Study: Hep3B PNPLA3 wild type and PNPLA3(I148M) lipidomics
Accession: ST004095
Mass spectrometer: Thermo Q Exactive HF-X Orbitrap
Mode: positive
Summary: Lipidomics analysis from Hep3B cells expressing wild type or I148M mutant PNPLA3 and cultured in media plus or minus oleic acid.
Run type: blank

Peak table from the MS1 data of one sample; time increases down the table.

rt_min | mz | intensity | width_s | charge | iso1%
15.74 | 351.0991 | 1.3e5 | 124 | - | -
15.74 | 496.3856 | 1.2e5 | 19 | - | -
15.74 | 255.1952 | 1.1e5 | 83 | - | -
15.74 | 642.6018 | 1.0e5 | 9 | - | -
15.74 | 983.8143 | 1.0e5 | 6 | - | -
15.74 | 344.3155 | 9.4e4 | 10 | - | -
15.74 | 371.2572 | 8.5e4 | 8 | - | -
15.74 | 303.3087 | 8.5e4 | 4 | - | -
15.74 | 288.2169 | 8.0e4 | 11 | - | -
15.75 | 341.2666 | 1.7e5 | 67 | - | -
15.75 | 592.5675 | 1.3e5 | 25 | - | -
15.75 | 732.6917 | 1.3e5 | 15 | - | -
15.75 | 726.6111 | 1.3e5 | 167 | - | -
15.75 | 792.6017 | 1.3e5 | 20 | - | -
15.75 | 864.6251 | 1.1e5 | 47 | - | -
15.75 | 338.2665 | 1.1e5 | 26 | - | -
15.75 | 1008.8675 | 9.8e4 | 5 | - | -
15.75 | 444.1861 | 9.7e4 | 9 | - | -
15.75 | 892.6567 | 8.9e4 | 17 | - | -
15.75 | 333.2996 | 8.3e4 | 9 | - | -
15.77 | 805.6073 | 1.3e5 | 30 | - | -
15.77 | 425.3655 | 9.9e4 | 12 | - | -
15.77 | 203.0591 | 8.7e4 | 4 | - | -
15.77 | 646.5002 | 8.6e4 | 19 | - | -
15.78 | 464.3573 | 1.1e5 | 36 | - | -
15.80 | 271.1902 | 1.1e5 | 15 | - | -
15.80 | 230.1385 | 8.7e4 | 8 | - | -
15.81 | 558.4213 | 1.0e5 | 15 | - | -
15.81 | 224.1856 | 8.2e4 | 6 | - | -
15.83 | 646.6322 | 1.3e5 | 7 | - | -
15.83 | 216.1230 | 8.9e4 | 7 | - | -
15.83 | 224.1491 | 8.3e4 | 13 | - | -
15.86 | 254.0311 | 1.5e5 | 171 | - | -
15.86 | 241.1795 | 9.4e4 | 19 | - | -
15.86 | 430.9137 | 8.5e4 | 30 | - | -
15.86 | 293.2102 | 7.9e4 | 6 | - | -
15.88 | 589.5546 | 1.0e5 | 8 | - | -
15.88 | 260.1855 | 9.3e4 | 15 | - | -
15.88 | 303.1801 | 8.9e4 | 11 | - | -
15.88 | 684.2025 | 8.8e4 | 5 | - | -
15.89 | 272.2583 | 1.3e5 | 13 | - | -
15.89 | 260.1534 | 1.2e5 | 7 | - | -
15.89 | 285.1693 | 1.1e5 | 10 | - | -
15.89 | 550.6287 | 1.0e5 | 20 | - | -
15.91 | 728.6732 | 1.7e5 | 56 | - | -
15.91 | 577.5677 | 1.2e5 | 38 | - | -
15.91 | 444.1863 | 1.1e5 | 13 | - | -
15.92 | 399.3082 | 1.3e5 | 84 | - | -
15.92 | 316.0016 | 9.3e4 | 7 | - | -
15.92 | 337.2350 | 7.9e4 | 10 | - | -
15.94 | 577.5126 | 1.1e5 | 11 | - | -
15.94 | 377.3030 | 9.1e4 | 8 | - | -
15.95 | 221.1536 | 1.2e5 | 161 | - | -
15.97 | 316.2846 | 1.4e5 | 29 | - | -
15.97 | 705.5899 | 1.2e5 | 21 | - | -
15.97 | 294.2425 | 1.1e5 | 29 | - | -
15.97 | 400.2539 | 1.1e5 | 15 | - | -
15.97 | 374.3020 | 1.1e5 | 15 | - | -
15.97 | 319.2840 | 1.0e5 | 15 | - | -
15.97 | 428.3849 | 9.0e4 | 9 | - | -
15.98 | 762.5564 | 1.4e5 | 133 | - | -
15.98 | 228.1594 | 1.0e5 | 4 | - | -
15.98 | 801.7263 | 9.7e4 | 14 | - | -
15.98 | 218.1387 | 8.8e4 | 24 | - | -
16.00 | 792.6019 | 1.3e5 | 102 | - | -
16.00 | 492.3658 | 1.1e5 | 17 | - | -
16.00 | 233.1534 | 9.8e4 | 21 | - | -
16.00 | 304.1754 | 9.5e4 | 15 | - | -
16.01 | 535.5025 | 1.5e5 | 88 | - | -
16.01 | 330.3001 | 1.2e5 | 38 | - | -
16.01 | 311.2943 | 1.0e5 | 26 | - | -
16.01 | 542.4267 | 7.8e4 | 7 | - | -
16.03 | 745.6965 | 1.9e5 | 17 | - | -
16.03 | 257.1361 | 1.6e5 | 71 | - | -
16.03 | 287.1465 | 8.9e4 | 13 | - | -
16.03 | 321.2404 | 8.9e4 | 24 | - | -
16.03 | 316.2479 | 8.7e4 | 7 | - | -
16.03 | 407.3332 | 8.7e4 | 12 | - | -
16.03 | 681.6855 | 7.9e4 | 17 | - | -
16.04 | 457.3498 | 1.3e5 | 59 | - | -
16.04 | 327.0780 | 1.0e5 | 22 | - | -
16.04 | 300.2531 | 7.8e4 | 7 | - | -
16.04 | 333.1656 | 7.7e4 | 14 | - | -
16.06 | 682.5979 | 1.4e5 | 89 | - | -
16.06 | 761.2203 | 1.3e5 | 63 | - | -
16.06 | 302.1960 | 1.1e5 | 201 | - | -
16.06 | 371.2274 | 1.1e5 | 12 | - | -
16.06 | 432.2380 | 1.0e5 | 14 | - | -
16.06 | 704.5430 | 1.0e5 | 15 | - | -
16.06 | 338.2667 | 9.1e4 | 8 | - | -
16.06 | 429.3186 | 8.2e4 | 5 | - | -
16.07 | 748.6813 | 1.5e5 | 40 | - | -
16.07 | 216.1594 | 1.3e5 | 26 | - | -
16.07 | 547.0718 | 9.8e4 | 17 | - | -
16.07 | 270.2427 | 9.2e4 | 17 | - | -
16.07 | 348.2015 | 8.4e4 | 7 | - | -
16.07 | 513.3037 | 7.6e4 | 6 | - | -
16.09 | 227.1637 | 1.2e5 | 13 | - | -
16.09 | 967.8764 | 1.2e5 | 6 | - | -
16.09 | 239.1276 | 1.1e5 | 11 | - | -
16.09 | 383.2039 | 1.0e5 | 18 | - | -
16.09 | 224.1856 | 9.8e4 | 11 | - | -
16.09 | 433.3303 | 9.1e4 | 13 | - | -
16.10 | 697.6460 | 1.6e5 | 82 | - | -
16.10 | 283.2824 | 1.3e5 | 24 | - | -
16.10 | 464.3572 | 1.0e5 | 5 | - | -
16.10 | 231.1201 | 9.9e4 | 7 | - | -
16.12 | 1016.2380 | 1.5e5 | 5 | - | -
16.12 | 1012.9100 | 1.1e5 | 20 | - | -
16.12 | 352.3205 | 8.7e4 | 7 | - | -
16.13 | 610.6259 | 1.8e5 | 15 | - | -
16.13 | 309.3262 | 1.3e5 | 22 | - | -
16.13 | 1014.2386 | 1.2e5 | 5 | - | -
16.13 | 689.6385 | 8.6e4 | 7 | - | -
16.13 | 542.4522 | 8.0e4 | 6 | - | -
16.13 | 299.2211 | 7.6e4 | 8 | - | -
16.15 | 652.6713 | 1.6e5 | 8 | - | -
16.15 | 759.7151 | 1.5e5 | 27 | - | -
16.15 | 528.4368 | 1.1e5 | 14 | - | -
16.15 | 204.1229 | 8.9e4 | 13 | - | -
16.15 | 388.3418 | 7.8e4 | 13 | - | -
16.16 | 677.6915 | 1.2e5 | 5 | - | -
16.16 | 260.1535 | 1.1e5 | 15 | - | -
16.16 | 288.2532 | 1.0e5 | 37 | - | -
16.16 | 447.3447 | 1.0e5 | 14 | - | -
16.16 | 695.6445 | 9.9e4 | 26 | - | -
16.16 | 496.3850 | 9.7e4 | 8 | - | -
16.16 | 291.1944 | 8.8e4 | 6 | - | -
16.18 | 717.6695 | 1.2e5 | 29 | - | -
16.18 | 325.2725 | 1.1e5 | 29 | - | -
16.18 | 291.2722 | 1.1e5 | 15 | - | -
16.18 | 299.1099 | 1.0e5 | 14 | - | -
16.18 | 304.1753 | 9.6e4 | 10 | - | -
16.20 | 741.5781 | 1.3e5 | 57 | - | -
16.20 | 327.2893 | 9.3e4 | 5 | - | -
16.21 | 567.4929 | 1.1e5 | 6 | - | -
16.21 | 274.2010 | 8.8e4 | 5 | - | -
16.22 | 646.6326 | 1.4e5 | 24 | - | -
16.22 | 586.4797 | 1.0e5 | 11 | - | -
16.22 | 602.4743 | 9.7e4 | 31 | - | -
16.22 | 428.3851 | 9.5e4 | 10 | - | -
16.22 | 258.1698 | 8.8e4 | 14 | - | -
16.24 | 316.2845 | 1.2e5 | 31 | - | -
16.24 | 273.0620 | 1.1e5 | 35 | - | -
16.24 | 651.5310 | 1.0e5 | 26 | - | -
16.24 | 348.2013 | 9.9e4 | 9 | - | -
16.24 | 303.3085 | 9.8e4 | 10 | - | -
16.25 | 762.6992 | 1.0e5 | 6 | - | -
16.25 | 725.5175 | 1.0e5 | 9 | - | -
16.25 | 227.1637 | 1.0e5 | 7 | - | -
16.25 | 266.1381 | 9.7e4 | 7 | - | -
16.25 | 285.2058 | 7.9e4 | 6 | - | -
16.25 | 696.2194 | 7.7e4 | 7 | - | -
16.27 | 418.3313 | 1.1e5 | 22 | - | -
16.27 | 402.3363 | 1.1e5 | 18 | - | -
16.27 | 216.1958 | 1.1e5 | 51 | - | -
16.27 | 211.1691 | 8.1e4 | 10 | - | -
16.28 | 589.6027 | 9.1e4 | 7 | - | -
16.28 | 338.2666 | 8.1e4 | 15 | - | -
16.30 | 244.0856 | 1.9e5 | 99 | - | -
16.30 | 564.5354 | 1.4e5 | 90 | - | -
16.30 | 241.2161 | 1.2e5 | 4 | - | -
16.30 | 272.2220 | 1.1e5 | 10 | - | -
16.30 | 721.5070 | 1.0e5 | 6 | - | -
16.31 | 362.9261 | 1.1e5 | 36 | - | -
16.31 | 255.1954 | 1.0e5 | 12 | - | -
16.31 | 255.2317 | 8.6e4 | 8 | - | -
16.31 | 508.9960 | 8.5e4 | 5 | - | -
16.31 | 748.5697 | 8.4e4 | 12 | - | -
16.33 | 751.6342 | 9.9e4 | 9 | - | -
16.33 | 283.1898 | 8.6e4 | 11 | - | -
16.34 | 558.4214 | 1.2e5 | 6 | - | -
16.34 | 305.1569 | 9.9e4 | 8 | - | -
16.34 | 727.6408 | 8.5e4 | 14 | - | -
16.36 | 716.6662 | 1.8e5 | 117 | - | -
16.36 | 369.2980 | 1.6e5 | 98 | - | -
16.36 | 732.6916 | 1.1e5 | 14 | - | -
16.36 | 1008.8648 | 9.9e4 | 10 | - | -
16.36 | 233.1535 | 9.6e4 | 19 | - | -
16.36 | 262.0501 | 8.7e4 | 11 | - | -
16.36 | 700.6698 | 8.5e4 | 5 | - | -
16.38 | 355.2820 | 1.9e5 | 258 | - | -
16.38 | 331.2084 | 1.9e5 | 168 | - | -
16.38 | 748.6807 | 1.6e5 | 7 | - | -
16.38 | 470.3504 | 1.5e5 | 28 | - | -
16.38 | 735.6376 | 1.5e5 | 114 | - | -
16.38 | 341.3159 | 1.2e5 | 67 | - | -
16.38 | 244.1541 | 1.2e5 | 8 | - | -
16.38 | 572.4373 | 9.1e4 | 9 | - | -
16.39 | 733.6642 | 8.3e4 | 6 | - | -
16.41 | 1008.9491 | 1.3e5 | 22 | - | -
16.41 | 273.0620 | 1.2e5 | 50 | - | -
16.41 | 319.2841 | 1.2e5 | 46 | - | -
16.41 | 821.6024 | 1.2e5 | 23 | - | -
16.41 | 399.3081 | 1.2e5 | 13 | - | -
16.41 | 383.2039 | 1.0e5 | 12 | - | -
16.42 | 805.6071 | 1.4e5 | 27 | - | -
16.42 | 321.2403 | 1.2e5 | 30 | - | -
16.42 | 701.6904 | 1.1e5 | 8 | - | -
16.42 | 210.9777 | 1.1e5 | 12 | - | -
